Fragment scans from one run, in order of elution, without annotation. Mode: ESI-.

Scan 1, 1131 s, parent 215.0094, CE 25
# over 33%
215.0093
# up to 8%
182.8587

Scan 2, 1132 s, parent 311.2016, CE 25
# over 33%
75.0075
# 8 to 33%
301.2295	269.2118	255.2321
# up to 8%
182.8721	168.0573

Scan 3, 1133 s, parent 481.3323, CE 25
# over 33%
481.3285	409.3114
# 8 to 33%
294.0186	110.9560

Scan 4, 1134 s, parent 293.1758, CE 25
# over 33%
293.1783	236.1050	221.1542
# 8 to 33%
249.1855	220.1463	208.0645	193.1593
# up to 8%
229.7643	96.9593	75.8941

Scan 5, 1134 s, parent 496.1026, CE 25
# over 33%
496.1043	460.1276	458.1292
# 8 to 33%
481.0328	231.0987	230.8175	222.8476	168.0503

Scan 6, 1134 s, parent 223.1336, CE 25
# over 33%
223.1332	190.8882	179.1069	176.8365	162.8930	161.8849	146.8979
# 8 to 33%
181.1232	179.0707	164.8355	123.0445	116.9202

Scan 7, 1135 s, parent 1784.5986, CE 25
# over 33%
1758.9065	557.4611	539.4477
# 8 to 33%
891.4001	755.9149	390.5600	239.2702	99.5023

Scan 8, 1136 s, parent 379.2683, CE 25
# over 33%
301.2459	301.2122	274.3965	252.0547	115.3871	99.5518

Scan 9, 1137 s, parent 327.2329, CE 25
# over 33%
327.2285	301.2184	283.2424
# 8 to 33%
75.0073

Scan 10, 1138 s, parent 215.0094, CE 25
# over 33%
215.0093
# up to 8%
182.8591

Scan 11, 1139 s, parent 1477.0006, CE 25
# over 33%
1384.7521	935.1510	689.9589	415.2219	301.2369	279.2325	152.9950	85.1188
# 8 to 33%
657.9053	369.9028	90.8594

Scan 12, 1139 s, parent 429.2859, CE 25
# over 33%
429.2822	266.8172	83.0489	82.9554

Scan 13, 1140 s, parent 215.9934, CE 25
# over 33%
215.9935
# up to 8%
157.8625	144.0081

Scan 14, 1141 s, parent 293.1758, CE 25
# over 33%
293.1778	236.1051	221.1542
# 8 to 33%
249.1859	220.1465	208.0639	193.1590
# up to 8%
237.1145	236.1326	236.0773	229.7592	192.1150	87.9963

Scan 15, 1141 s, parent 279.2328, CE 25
# over 33%
279.2325
# up to 8%
194.0483

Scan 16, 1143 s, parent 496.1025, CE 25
# over 33%
496.1034	460.1263	458.1301
# 8 to 33%
381.3080	224.8470	222.8508
# up to 8%
99.9708

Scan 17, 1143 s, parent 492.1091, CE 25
# over 33%
492.1102	456.1328
# 8 to 33%
220.8531
# up to 8%
314.2661	278.9609	186.8920	168.0577

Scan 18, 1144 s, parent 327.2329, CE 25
# over 33%
327.2287	283.2432
# 8 to 33%
253.0144	230.8321	144.9101	140.8543	132.1484	75.0075

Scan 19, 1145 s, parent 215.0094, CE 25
# over 33%
215.0092
# up to 8%
182.8589

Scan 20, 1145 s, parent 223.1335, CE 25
# over 33%
223.1333	190.8877	179.1074	176.8363	162.8926	161.8848	146.8976
# 8 to 33%
181.1232	179.1421	179.0715	178.9129	164.8353

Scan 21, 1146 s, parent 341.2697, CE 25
# over 33%
341.2713	297.2430	75.0075
# 8 to 33%
301.2088	299.0039	283.2629	281.0880	260.1700	239.0414	222.8414	168.0689	156.0220	115.9189	110.9527	82.0078

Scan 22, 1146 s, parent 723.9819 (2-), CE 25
# over 33%
283.2643	279.2336	152.9953
# 8 to 33%
521.0505	262.6018	254.0862	167.7768	106.5471	75.1186

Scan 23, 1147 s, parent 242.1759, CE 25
# over 33%
242.1759	162.8383	160.8411
# 8 to 33%
225.1494
# up to 8%
146.8251	143.9089	140.8649	113.9250

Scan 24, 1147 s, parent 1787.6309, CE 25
# over 33%
1517.9056	1386.8888	1108.2806	560.4685	543.4691	542.4641	541.4590	499.4855	497.4696	401.6836	301.2212	226.9676	111.8342	108.7085	97.6925
# 8 to 33%
79.4431

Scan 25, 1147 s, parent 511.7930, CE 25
# over 33%
423.8256	334.1289	301.2089	190.2212	144.9186

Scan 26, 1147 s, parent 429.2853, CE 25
# over 33%
396.9755	301.2402	301.2076	227.0064	99.0078	83.0492

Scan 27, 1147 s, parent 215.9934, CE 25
# over 33%
215.9929
# up to 8%
157.8621	144.0085	125.8720

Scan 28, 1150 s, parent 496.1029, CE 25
# over 33%
496.1041	460.1265	458.1310
# 8 to 33%
439.1371	224.8485	222.8496	139.9450	110.9369

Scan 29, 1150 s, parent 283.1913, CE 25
# over 33%
273.8499	265.1800	231.0828	221.1913	110.9426
# 8 to 33%
240.8692	184.8008	116.9424

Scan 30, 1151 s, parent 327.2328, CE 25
# over 33%
301.2305	283.2429
# 8 to 33%
285.7964	269.2125	229.1947	168.0724	97.9504

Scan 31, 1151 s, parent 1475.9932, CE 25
# over 33%
1476.0072	415.2267	279.2346
# 8 to 33%
791.8773	392.9568	350.2420	195.1349	152.9951	126.0804

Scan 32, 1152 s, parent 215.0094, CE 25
# over 33%
215.0092
# up to 8%
182.8595

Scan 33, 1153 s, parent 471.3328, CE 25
# over 33%
301.2207	227.0956	194.0076	173.9069	110.9424	97.0647

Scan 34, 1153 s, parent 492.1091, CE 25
# over 33%
492.1092	456.1324
# 8 to 33%
220.8531
# up to 8%
456.0588	454.1294	326.2758

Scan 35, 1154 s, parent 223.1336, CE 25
# over 33%
223.1330	190.8874	176.8358	162.8928	161.8851	146.8978
# 8 to 33%
181.1230	179.1073	179.0707	164.8358	153.9083	124.1432	116.9196	110.9480	99.9248

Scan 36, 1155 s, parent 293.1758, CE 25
# over 33%
293.1776	236.1050	221.1541
# 8 to 33%
249.1864	220.1469	208.0642	193.1594
# up to 8%
236.1325	236.0775	229.9928	221.1290	192.1152	110.9472

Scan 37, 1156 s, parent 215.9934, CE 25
# over 33%
215.9931
# up to 8%
157.8628	144.0083	125.8723

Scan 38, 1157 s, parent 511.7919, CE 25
# over 33%
318.3411	301.2354	99.6133

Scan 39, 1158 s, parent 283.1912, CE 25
# over 33%
265.1808	240.8691	239.2020	221.1897	152.9170	135.9141

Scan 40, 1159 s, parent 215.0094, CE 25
# over 33%
215.0093
# up to 8%
182.8591

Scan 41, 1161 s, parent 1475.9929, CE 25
# over 33%
1475.9977	723.4943	415.2271	279.2337
# 8 to 33%
301.2076	172.1722

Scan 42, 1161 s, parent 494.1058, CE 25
# over 33%
494.1069	458.1295	456.1317
# 8 to 33%
222.8498	220.8525
# up to 8%
405.4263	221.9026	144.9149

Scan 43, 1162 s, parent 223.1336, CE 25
# over 33%
223.1336	190.8876	176.8364	162.8930	161.8846	146.8975
# 8 to 33%
197.0608	192.9220	181.1228	179.1069	179.0693	164.8353	161.0972	115.9195

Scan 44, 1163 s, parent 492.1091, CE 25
# over 33%
492.1093	456.1321
# 8 to 33%
220.8528
# up to 8%
456.0583	437.7855	179.8186	168.0429	157.1175	144.9027

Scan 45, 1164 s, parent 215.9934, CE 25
# over 33%
215.9932
# up to 8%
157.8622	144.0084	125.8721

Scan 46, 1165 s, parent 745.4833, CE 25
# over 33%
699.4766
# 8 to 33%
599.7906	488.6888	373.7572	301.2206	230.2645	106.9103	99.0683

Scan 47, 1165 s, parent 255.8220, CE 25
# over 33%
219.8449
# up to 8%
255.8221	219.9494	217.8488	112.9848

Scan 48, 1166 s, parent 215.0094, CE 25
# over 33%
215.0092
# up to 8%
182.8598

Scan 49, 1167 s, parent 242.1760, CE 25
# over 33%
242.1757	162.8381	160.8413
# 8 to 33%
225.1488
# up to 8%
181.1579	136.1728	110.9436

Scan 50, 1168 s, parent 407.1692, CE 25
# over 33%
301.2222	246.4376	112.9840	94.7922

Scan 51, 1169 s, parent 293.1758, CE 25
# over 33%
293.1777	236.1050	221.1543
# 8 to 33%
249.1859	220.1468	208.0638	193.1590
# up to 8%
236.0772	235.1333	230.0695	221.1796	96.9589

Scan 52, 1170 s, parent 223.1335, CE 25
# over 33%
223.1331	190.8876	176.8362	162.8927	161.8842	146.8978
# 8 to 33%
181.1241	179.1075	179.0703	169.0485	164.8364	152.0204	110.9475

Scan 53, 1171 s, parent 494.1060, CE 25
# over 33%
494.1049	458.1294	456.1317
# 8 to 33%
222.8500	220.8528
# up to 8%
231.2585	195.7860	130.1574	124.8335

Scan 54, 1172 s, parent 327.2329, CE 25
# over 33%
283.2433
# 8 to 33%
255.2316	158.1737	92.8635	90.0727	75.0075

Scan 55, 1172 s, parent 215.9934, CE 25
# over 33%
215.9933
# up to 8%
157.8624	144.0080	125.8721

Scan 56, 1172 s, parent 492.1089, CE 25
# over 33%
492.1098	456.1323
# 8 to 33%
220.8528
# up to 8%
456.0597	454.1360	349.7157	338.1679	231.2755	190.2260

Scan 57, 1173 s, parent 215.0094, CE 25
# over 33%
215.0092
# up to 8%
182.8591

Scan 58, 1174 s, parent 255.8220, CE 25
# over 33%
219.8449
# up to 8%
255.8219	219.9502	217.8498	112.9844

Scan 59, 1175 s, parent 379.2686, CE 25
# over 33%
311.1696	301.2345	100.0266
# 8 to 33%
118.1361

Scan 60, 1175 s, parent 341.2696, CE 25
# over 33%
301.2178	297.2434	281.0884	75.0075
# 8 to 33%
341.2711	283.2620	239.0413	230.8646	222.8399	213.7818	152.0076	78.9002

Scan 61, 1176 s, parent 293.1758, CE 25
# over 33%
293.1779	236.1049	221.1542
# 8 to 33%
249.1856	220.1469	208.0648	193.1592
# up to 8%
236.1333	236.0846	236.0774	235.1315	229.9370	224.9710	221.1297	207.1382	144.9073	110.9443	98.8718

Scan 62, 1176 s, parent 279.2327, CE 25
# over 33%
279.2328
# 8 to 33%
279.1629
# up to 8%
279.2045	279.1275	278.9185

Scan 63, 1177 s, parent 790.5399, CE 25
# over 33%
790.5436	327.2321	283.2688
# 8 to 33%
720.1397	621.1544	480.3091	301.2373	301.2007	283.2349	271.7924	255.2330	168.9689	92.9627

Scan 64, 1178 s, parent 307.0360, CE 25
# over 33%
307.0355	301.2184	102.9558
# 8 to 33%
161.8472	78.0064
# up to 8%
204.9843	139.0563	110.9517

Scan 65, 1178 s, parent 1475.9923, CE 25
# over 33%
1475.9896	695.4697	415.2269	279.2329	227.8568	152.9950
# 8 to 33%
1213.0054	529.7611	456.0733	407.1324	389.3205	307.2661	301.2378	300.0175	172.9121	168.0586	86.0919

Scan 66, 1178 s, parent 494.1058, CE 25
# over 33%
494.1060	458.1298	456.1320
# 8 to 33%
222.8497	220.8529
# up to 8%
329.8855	301.2425	301.2038	181.1036	135.8405

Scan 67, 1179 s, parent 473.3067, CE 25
# over 33%
473.3017
# 8 to 33%
418.3339	301.2126	90.8975

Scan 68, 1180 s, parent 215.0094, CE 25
# over 33%
215.0093
# up to 8%
182.8591

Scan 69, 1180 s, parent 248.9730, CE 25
# over 33%
248.9729
# up to 8%
112.9846

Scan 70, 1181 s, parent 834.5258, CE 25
# over 33%
766.5419	419.2575	303.2334	283.2642	278.7564	124.0630
# 8 to 33%
89.9683

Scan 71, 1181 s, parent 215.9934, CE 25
# over 33%
215.9931
# up to 8%
172.0034	157.8616	144.0078	125.8722

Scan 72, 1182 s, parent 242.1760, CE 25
# over 33%
242.1755	160.8410
# 8 to 33%
225.1488	162.8384
# up to 8%
121.0471

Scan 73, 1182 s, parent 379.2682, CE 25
# over 33%
375.8835	311.1688	306.0128	301.2371	269.7180	182.7816

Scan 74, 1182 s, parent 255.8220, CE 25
# over 33%
219.8450
# up to 8%
255.8219	219.9493	217.8501	112.9846

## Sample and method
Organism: Mus musculus
Mass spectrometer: Thermo Q Exactive Plus Orbitrap
Run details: time: 3 h NAC; method: negative mode, reversed phase C18; treatment: 24 h fasting then N-acetylcysteine; genotype: wild type; material: liver; chromatography: Reversed phase; ACQUITY UPLC CSH C18 (100 x 2.1mm,1.7um)
Title: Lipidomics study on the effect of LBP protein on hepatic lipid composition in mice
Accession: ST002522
